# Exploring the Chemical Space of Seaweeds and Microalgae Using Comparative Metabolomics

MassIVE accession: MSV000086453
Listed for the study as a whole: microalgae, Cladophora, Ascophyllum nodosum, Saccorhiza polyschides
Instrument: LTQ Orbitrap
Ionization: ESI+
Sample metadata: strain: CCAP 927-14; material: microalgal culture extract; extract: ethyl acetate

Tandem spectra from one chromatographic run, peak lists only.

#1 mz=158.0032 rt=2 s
158.0028[100]; 130.0240[6]; 130.0079[7]; 125.0025[14]; 106.9920[36]; 97.0076[13]; 78.9971[12]; 77.0413[5]; 72.8935[5]

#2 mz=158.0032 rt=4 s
158.0028[100]; 130.9763[5]; 125.8535[6]; 125.0026[13]; 106.9921[38]; 104.1313[6]; 97.0202[5]; 97.0077[14]; 82.9548[6]; 78.9969[11];
73.0372[5]; 72.0389[5]; 64.9356[7]; 53.9981[6]

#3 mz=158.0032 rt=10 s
158.0028[100]; 133.8792[5]; 125.8517[5]; 125.0026[21]; 124.0336[5]; 113.8998[5]; 106.9920[49]; 102.0152[5]; 97.0076[14]; 78.9972[12];
54.9939[5]; 54.0257[5]

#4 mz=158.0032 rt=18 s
158.0028[100]; 146.1191[6]; 143.8137[6]; 125.0025[17]; 106.9921[37]; 97.0077[13]; 82.9379[6]; 78.9972[13]; 76.0798[6]; 61.0726[6];
61.0062[6]; 55.0793[5]; 55.0192[5]; 51.9778[5]

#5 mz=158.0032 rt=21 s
158.0028[100]; 154.9477[6]; 149.8728[6]; 134.0853[5]; 125.0025[13]; 118.1058[6]; 106.9921[36]; 106.1025[5]; 105.1391[6]; 97.9699[5];
97.0076[20]; 78.9971[12]; 52.9721[5]

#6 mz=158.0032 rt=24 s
158.0027[100]; 133.9809[5]; 125.0028[22]; 120.1196[6]; 106.9920[44]; 97.0076[10]; 93.1284[7]; 79.0659[5]; 78.9971[12]; 71.0582[6];
71.0069[6]; 70.9650[5]; 60.9521[5]

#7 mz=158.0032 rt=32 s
158.0029[100]; 125.0026[14]; 106.9921[42]; 97.0078[15]; 83.9506[6]; 78.9972[7]; 71.0167[5]; 68.9334[5]; 57.9347[5]

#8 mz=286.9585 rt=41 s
286.9587[8]; 284.0681[22]; 274.2469[8]; 259.2540[6]; 249.8796[8]; 224.9663[100]; 222.9694[50]; 205.0081[49]; 195.0875[8]; 186.9924[11];
177.8431[7]; 162.9741[15]; 160.9771[14]; 125.0001[22]

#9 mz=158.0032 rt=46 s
158.0029[100]; 143.8138[7]; 137.1605[7]; 135.1236[7]; 131.9223[7]; 125.8558[7]; 125.0026[17]; 118.8794[6]; 106.9922[34]; 104.0382[7];
97.0078[17]; 93.0930[6]; 78.9970[10]; 70.0082[7]

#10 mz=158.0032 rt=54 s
158.0028[100]; 150.0685[5]; 125.0024[23]; 120.0861[5]; 106.9920[43]; 104.0102[6]; 97.0077[18]; 85.0336[5]; 78.9972[9]

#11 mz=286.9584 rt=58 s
284.0669[16]; 251.8807[8]; 224.9658[100]; 222.9689[36]; 205.0142[37]; 204.9294[7]; 199.7984[6]; 199.0166[5]; 188.9893[7]; 186.9924[14];
162.9738[11]; 160.9767[13]; 125.0001[20]; 116.9139[5]

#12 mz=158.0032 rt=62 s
158.0028[100]; 125.0567[6]; 125.0027[21]; 106.9921[31]; 106.0297[5]; 97.0075[9]; 96.9913[5]; 94.0619[5]; 78.9972[7]; 74.0451[6];
57.9376[5]; 56.9432[6]

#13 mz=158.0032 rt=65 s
158.0028[100]; 138.1335[7]; 125.0025[22]; 108.0482[6]; 106.9920[42]; 99.8800[6]; 97.0077[13]; 95.0420[6]; 84.9988[7]; 81.1157[7];
78.9969[17]; 77.8886[7]; 56.9924[7]; 50.0737[6]

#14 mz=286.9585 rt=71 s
284.0670[22]; 280.0645[7]; 274.2567[8]; 251.9069[7]; 224.9660[100]; 222.9688[62]; 205.0943[8]; 205.0095[46]; 204.9253[10]; 199.0381[8];
186.9924[17]; 160.9765[28]; 125.0002[29]; 98.9846[8]

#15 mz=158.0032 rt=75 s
158.0028[100]; 138.1565[7]; 114.8791[7]; 106.9922[44]; 101.0330[7]; 98.0643[6]; 97.0077[14]; 80.0268[6]; 78.9972[14]; 73.0306[5];
64.0774[6]; 60.9453[6]

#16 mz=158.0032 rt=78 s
158.0029[100]; 143.8131[10]; 125.0025[21]; 119.1507[8]; 110.9246[7]; 106.9921[46]; 97.0076[12]; 85.9797[6]; 78.9970[11]; 74.9658[5];
71.9960[7]; 70.0094[9]; 69.0050[6]; 62.0077[6]

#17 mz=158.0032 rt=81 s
158.0027[100]; 125.0024[11]; 106.9921[37]; 97.0077[10]; 95.9243[5]; 73.9266[6]; 67.0427[5]; 62.0771[7]

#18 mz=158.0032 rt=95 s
158.0028[100]; 140.9615[6]; 125.0026[18]; 124.1518[8]; 109.9585[7]; 106.9921[35]; 97.0077[11]; 78.9973[15]; 53.0539[5]

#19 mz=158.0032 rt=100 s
158.0028[100]; 130.0081[8]; 125.8572[6]; 125.0025[17]; 117.1540[5]; 106.9920[32]; 97.0077[14]; 94.9461[6]; 78.9970[15]; 69.0614[6];
54.0551[6]

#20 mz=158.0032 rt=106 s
158.0027[100]; 150.0144[5]; 125.0025[19]; 116.9706[6]; 116.9393[8]; 116.8460[5]; 106.9919[35]; 97.0078[18]; 91.1139[6]; 79.9772[6];
65.0528[7]; 60.9163[6]

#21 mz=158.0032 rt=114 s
158.0029[100]; 151.9214[8]; 130.0083[8]; 125.0024[20]; 119.1559[6]; 106.9921[42]; 103.9686[7]; 97.0076[16]; 81.0198[6]; 78.9972[9];
71.8955[6]; 50.9964[7]

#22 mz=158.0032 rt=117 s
158.0028[100]; 125.0026[22]; 117.1284[7]; 110.8683[7]; 108.9034[6]; 106.9920[48]; 98.9811[7]; 97.0715[6]; 97.0076[14]; 87.1034[6];
78.9973[14]; 67.9762[6]

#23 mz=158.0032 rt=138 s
158.0028[100]; 155.1613[6]; 131.0121[6]; 125.8530[7]; 125.0026[20]; 124.0748[8]; 117.1493[6]; 106.9920[33]; 97.0077[14]; 91.1040[7];
78.9971[13]; 72.8935[6]; 69.9932[8]; 50.9505[6]

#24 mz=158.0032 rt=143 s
158.0028[100]; 146.0232[7]; 133.8840[7]; 125.0023[15]; 106.9920[34]; 97.0075[17]; 78.9971[10]; 60.0282[6]; 56.0488[7]

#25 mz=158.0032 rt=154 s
158.0028[100]; 155.9568[7]; 127.0784[6]; 125.0029[14]; 121.9120[6]; 106.9919[37]; 106.0761[7]; 97.0074[16]; 94.0687[6]; 91.0825[6];
89.8939[7]; 78.9972[10]; 74.9371[6]; 62.0486[7]

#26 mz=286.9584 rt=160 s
284.0668[21]; 251.8506[8]; 249.8936[10]; 236.9974[7]; 224.9659[100]; 222.9690[56]; 205.0004[43]; 195.0877[11]; 186.9924[13]; 165.9091[6];
162.9737[8]; 160.9768[19]; 125.0001[26]; 90.0003[6]

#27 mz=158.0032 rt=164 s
158.0029[100]; 153.9067[7]; 142.1718[6]; 139.9127[6]; 125.8313[6]; 125.0024[17]; 121.0158[6]; 106.9921[33]; 97.0078[18]; 84.1135[8];
83.9382[7]; 81.9947[8]; 63.8830[6]; 59.9442[8]

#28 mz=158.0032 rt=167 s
158.0028[100]; 139.1659[7]; 125.0026[19]; 110.8432[6]; 106.9919[39]; 100.8601[6]; 97.0074[10]; 78.9970[15]; 77.9300[7]; 52.0591[6]

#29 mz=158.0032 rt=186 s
158.0028[100]; 143.0490[9]; 131.9259[7]; 130.0082[7]; 125.0028[14]; 121.0053[6]; 114.8833[7]; 109.9416[7]; 106.9921[45]; 97.0077[15];
78.9971[12]; 77.9021[7]; 66.0568[5]; 58.0842[6]

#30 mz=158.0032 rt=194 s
158.0028[100]; 151.8039[8]; 132.9791[7]; 125.8764[6]; 125.0026[15]; 116.1182[7]; 106.9920[33]; 97.1221[6]; 97.0079[18]; 93.0781[6];
91.0646[6]; 86.9335[7]; 78.9972[16]; 67.0087[7]

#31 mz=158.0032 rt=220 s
158.0028[100]; 140.1861[6]; 125.0027[12]; 106.9920[39]; 101.9037[7]; 97.0075[12]; 88.0352[6]; 60.0508[7]; 50.9414[6]

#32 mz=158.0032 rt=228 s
158.0029[100]; 135.0537[6]; 128.9096[6]; 125.0025[12]; 108.9952[7]; 106.9922[29]; 104.9996[7]; 100.9450[6]; 97.0077[11]; 76.1014[6];
68.9649[6]; 50.0663[6]

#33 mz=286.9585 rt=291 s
284.0674[18]; 274.0892[7]; 251.8906[10]; 249.8864[8]; 224.9660[100]; 222.9692[50]; 205.0914[6]; 205.0060[37]; 199.0155[6]; 188.9891[8];
186.9921[10]; 161.2086[9]; 160.9768[24]; 125.0001[23]

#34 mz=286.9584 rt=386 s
286.9579[7]; 284.0675[19]; 251.8968[7]; 224.9662[100]; 222.9693[37]; 205.0784[8]; 204.9935[41]; 204.9079[7]; 195.0892[8]; 188.9896[12];
186.9923[10]; 162.9743[11]; 160.9770[21]; 125.0000[24]

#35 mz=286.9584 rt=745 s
284.0663[22]; 274.2497[7]; 224.9659[100]; 222.9689[49]; 204.9913[48]; 188.9902[7]; 186.9922[19]; 162.9739[12]; 160.9767[15]; 150.9192[8];
143.8118[8]; 138.0884[7]; 124.9998[15]; 86.8899[7]

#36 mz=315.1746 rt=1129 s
290.7818[7]; 284.0664[25]; 248.9311[7]; 204.9776[51]; 204.8918[8]; 199.0154[10]; 197.7817[7]; 195.0887[7]; 193.1009[24]; 143.9906[7];
125.8453[8]; 125.0656[8]; 117.0700[100]; 98.9400[8]

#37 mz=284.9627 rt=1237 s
282.9193[5]; 222.9688[100]; 204.9839[42]; 204.8988[7]; 186.9927[13]; 184.8689[5]; 166.8040[5]; 160.9767[20]; 124.9999[15]; 115.9718[6];
75.9343[5]; 74.0332[6]; 71.0181[5]

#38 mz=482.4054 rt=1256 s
472.4361[8]; 418.4919[8]; 391.2852[26]; 389.4379[8]; 389.4111[8]; 372.0115[5]; 344.6735[6]; 328.9993[7]; 284.0674[19]; 283.1754[100];
274.2452[7]; 204.9978[7]; 204.9864[34]; 150.1194[5]

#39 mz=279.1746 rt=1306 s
276.7079[6]; 274.2395[9]; 256.1312[6]; 251.8931[9]; 250.1823[7]; 242.8569[7]; 205.0643[10]; 204.9785[53]; 202.2257[6]; 199.0279[9];
155.8728[6]; 149.0232[28]; 133.0648[100]; 94.9072[6]

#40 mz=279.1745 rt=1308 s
279.1725[6]; 274.2443[7]; 256.2764[6]; 249.8839[6]; 233.9536[6]; 218.2383[5]; 205.0656[8]; 204.9786[42]; 204.8936[8]; 199.0300[8];
149.8144[5]; 149.0233[26]; 133.0648[100]; 126.0502[6]

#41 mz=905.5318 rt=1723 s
905.5310[100]; 867.2878[3]; 842.6694[3]; 818.6891[4]; 806.6807[5]; 797.8870[3]; 754.6349[3]; 644.7511[5]; 418.5065[3]; 391.2834[4];
389.4550[11]; 362.9022[3]; 328.9566[3]; 284.0663[11]

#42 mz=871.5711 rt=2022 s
861.3569[33]; 806.7050[42]; 789.4384[36]; 649.4553[37]; 644.8192[66]; 595.2775[56]; 594.2773[82]; 535.2592[33]; 472.4744[48]; 389.4691[47];
373.3108[37]; 284.0667[100]; 274.2682[35]; 251.8824[33]

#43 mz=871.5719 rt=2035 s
856.5255[33]; 839.9060[36]; 617.0778[27]; 595.2791[31]; 594.2766[49]; 553.1374[26]; 526.5678[31]; 472.4550[37]; 418.5027[40]; 362.7809[27];
338.3789[27]; 306.0232[27]; 284.0667[100]; 258.2965[35]

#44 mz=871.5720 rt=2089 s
840.8657[28]; 807.4236[30]; 806.7040[33]; 644.7718[43]; 594.2796[100]; 593.2691[57]; 534.2538[41]; 472.4579[48]; 373.3006[29]; 372.3947[28];
340.0387[28]; 328.9659[32]; 284.0655[94]; 274.2613[30]

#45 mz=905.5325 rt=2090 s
905.5313[100]; 848.9052[4]; 806.6947[5]; 715.6211[5]; 644.7855[7]; 585.0518[5]; 418.4760[5]; 389.4734[10]; 378.9986[4]; 373.2727[4];
328.9734[5]; 284.0665[13]; 251.8686[5]; 249.8760[4]

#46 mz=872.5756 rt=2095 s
872.5746[100]; 840.9449[5]; 755.3391[3]; 754.7350[3]; 644.7576[4]; 617.0985[4]; 594.2769[12]; 593.2750[6]; 537.5599[5]; 534.2617[3];
475.3900[3]; 373.3052[4]; 339.2515[4]; 284.0659[11]

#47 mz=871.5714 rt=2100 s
839.9379[38]; 700.8033[27]; 644.7189[43]; 620.0038[29]; 594.2786[56]; 593.2760[58]; 554.7697[30]; 534.2590[43]; 389.4767[73]; 373.3045[31];
336.0183[30]; 284.0665[100]; 262.3246[31]; 251.2784[31]

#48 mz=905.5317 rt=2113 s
905.5306[100]; 819.8733[4]; 814.0235[4]; 806.6968[5]; 644.7675[8]; 634.7521[4]; 583.8480[5]; 472.4520[7]; 418.4990[7]; 389.4676[11];
373.2940[4]; 284.0660[12]; 283.7746[4]; 274.2564[5]

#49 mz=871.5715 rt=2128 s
871.5704[100]; 840.8774[5]; 806.6912[6]; 720.0004[4]; 644.7462[8]; 617.0685[5]; 593.2739[23]; 533.2535[7]; 472.4421[4]; 400.1920[4];
389.4412[8]; 379.1029[4]; 284.0663[13]; 251.8525[6]

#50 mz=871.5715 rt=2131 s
871.5699[100]; 806.6963[7]; 715.7076[5]; 644.7481[8]; 593.2745[19]; 562.9929[5]; 533.2504[7]; 472.4802[9]; 389.4649[8]; 389.4397[5];
296.7970[5]; 284.0657[15]; 274.2739[5]; 251.8504[6]

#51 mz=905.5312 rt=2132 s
905.5305[100]; 839.9188[7]; 806.7038[6]; 644.7429[7]; 522.5253[5]; 515.8511[4]; 513.2208[5]; 472.4557[5]; 418.5093[4]; 389.4678[11];
373.2933[5]; 284.0659[15]; 274.2573[4]; 251.8533[5]

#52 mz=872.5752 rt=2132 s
872.5724[100]; 847.1715[7]; 754.9324[8]; 715.6693[9]; 712.9759[7]; 706.9395[7]; 644.7462[12]; 594.2748[13]; 531.2142[7]; 472.4592[10];
418.5103[10]; 389.4806[14]; 284.0663[21]; 249.8978[8]

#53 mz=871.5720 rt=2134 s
871.5696[100]; 806.7017[7]; 669.4947[6]; 644.7376[9]; 626.7525[6]; 593.2758[20]; 472.4431[7]; 418.4958[6]; 397.0114[5]; 389.4609[9];
373.2883[6]; 328.9473[7]; 284.0665[17]; 251.8510[7]

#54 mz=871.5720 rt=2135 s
858.0609[43]; 819.8598[42]; 722.1077[34]; 693.4348[35]; 644.7238[56]; 594.2771[42]; 593.2722[35]; 472.4673[40]; 419.8503[38]; 412.0650[36];
389.4688[65]; 290.0411[34]; 284.0661[100]; 251.8451[40]

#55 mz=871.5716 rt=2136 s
871.5704[100]; 840.8938[7]; 806.6996[6]; 715.9093[6]; 644.7128[9]; 640.2739[6]; 593.2742[14]; 524.5566[6]; 472.4814[8]; 447.7154[6];
389.4683[7]; 389.4551[7]; 284.0662[19]; 251.8396[6]

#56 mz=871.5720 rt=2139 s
871.5704[100]; 840.8995[7]; 644.6982[8]; 593.2747[21]; 537.5599[6]; 533.2529[10]; 472.4670[8]; 447.7076[5]; 389.4688[10]; 335.0446[6];
328.9303[5]; 284.0660[14]; 274.2650[6]; 251.8360[5]

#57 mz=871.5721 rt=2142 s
871.5704[100]; 839.9907[6]; 838.9490[5]; 806.6929[7]; 755.5450[6]; 644.7026[10]; 593.2742[19]; 567.7148[5]; 557.0939[5]; 448.8482[5];
389.4773[13]; 387.1017[5]; 328.9314[5]; 284.0668[15]

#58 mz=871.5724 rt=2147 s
871.5700[100]; 840.8724[6]; 839.8925[6]; 806.6868[6]; 765.6349[5]; 754.2872[5]; 692.1221[5]; 644.7612[7]; 593.2736[19]; 418.5009[6];
389.4815[11]; 373.2925[5]; 302.3661[6]; 284.0661[14]

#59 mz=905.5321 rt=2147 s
905.5305[100]; 840.8771[4]; 806.6992[7]; 644.7620[6]; 548.3399[5]; 537.5266[5]; 472.4393[4]; 418.4940[5]; 389.4646[11]; 373.2868[4];
335.0270[4]; 328.0336[4]; 284.0661[13]; 271.7899[4]

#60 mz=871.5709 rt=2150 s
871.5698[100]; 840.9050[6]; 806.6892[9]; 617.1154[9]; 593.2748[28]; 533.2557[7]; 472.4756[8]; 420.4714[6]; 373.3105[8]; 335.0544[7];
328.9501[7]; 322.7202[6]; 320.3924[6]; 284.0663[18]
